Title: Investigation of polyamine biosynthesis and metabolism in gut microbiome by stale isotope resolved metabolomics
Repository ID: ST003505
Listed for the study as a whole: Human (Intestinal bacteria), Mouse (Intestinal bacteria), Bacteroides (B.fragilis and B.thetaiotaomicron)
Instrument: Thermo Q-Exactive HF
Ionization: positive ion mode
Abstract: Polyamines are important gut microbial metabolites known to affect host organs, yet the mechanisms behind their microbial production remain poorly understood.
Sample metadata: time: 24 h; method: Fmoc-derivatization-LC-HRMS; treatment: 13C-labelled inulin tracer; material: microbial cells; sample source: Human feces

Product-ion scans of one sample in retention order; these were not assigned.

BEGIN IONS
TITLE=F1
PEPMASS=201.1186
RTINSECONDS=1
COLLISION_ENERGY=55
54.8876 70
69.3175 100
198.2269 79
END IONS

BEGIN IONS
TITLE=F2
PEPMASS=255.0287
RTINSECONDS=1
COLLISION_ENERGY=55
50.5246 98
51.7232 88
56.5743 73
60.1620 79
62.5261 83
66.0171 89
68.7011 81
98.3468 94
100.1953 95
118.8654 98
158.3817 100
END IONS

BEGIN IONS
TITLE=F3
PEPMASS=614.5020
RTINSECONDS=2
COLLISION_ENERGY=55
53.2585 76
57.4044 74
67.6192 74
91.5245 92
176.8236 100
208.5763 88
288.8804 97
398.5877 88
END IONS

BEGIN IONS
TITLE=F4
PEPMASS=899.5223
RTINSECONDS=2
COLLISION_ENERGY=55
97.7578 88
98.0834 83
115.2976 92
119.2436 100
184.8057 89
258.8720 95
END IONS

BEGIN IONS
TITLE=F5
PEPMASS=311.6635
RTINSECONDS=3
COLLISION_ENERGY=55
63.9062 81
67.0657 73
186.2392 91
203.9228 100
END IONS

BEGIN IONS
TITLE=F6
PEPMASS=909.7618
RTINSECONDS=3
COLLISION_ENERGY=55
177.2287 91
256.7786 100
385.1245 91
555.9119 88
END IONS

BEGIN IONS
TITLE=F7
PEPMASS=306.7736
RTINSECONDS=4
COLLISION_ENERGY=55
64.0174 75
66.0123 79
92.8719 78
106.9988 73
107.8895 100
228.2677 86
END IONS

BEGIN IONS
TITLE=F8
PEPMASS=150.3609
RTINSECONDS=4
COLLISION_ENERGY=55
50.8265 83
63.8114 81
69.6792 87
103.0144 100
113.8987 91
END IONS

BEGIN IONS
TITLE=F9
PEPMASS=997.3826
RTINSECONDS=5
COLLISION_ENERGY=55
73.7695 70
87.4205 83
88.6437 85
137.2264 84
146.6502 97
149.2680 70
161.2658 75
278.0041 100
328.9131 99
438.5658 89
END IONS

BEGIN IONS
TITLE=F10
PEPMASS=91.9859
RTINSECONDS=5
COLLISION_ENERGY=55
50.5098 82
55.4000 88
64.3216 100
72.3894 94
END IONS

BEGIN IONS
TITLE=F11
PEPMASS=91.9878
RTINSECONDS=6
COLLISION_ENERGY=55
50.9612 95
51.4760 95
52.8652 80
54.2587 80
64.7277 89
72.9732 87
85.4411 100
END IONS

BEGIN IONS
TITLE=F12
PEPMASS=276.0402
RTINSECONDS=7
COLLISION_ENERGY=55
50.2372 62
54.4838 86
60.9865 76
121.6455 81
124.2348 100
178.6676 83
207.3654 79
212.5170 84
END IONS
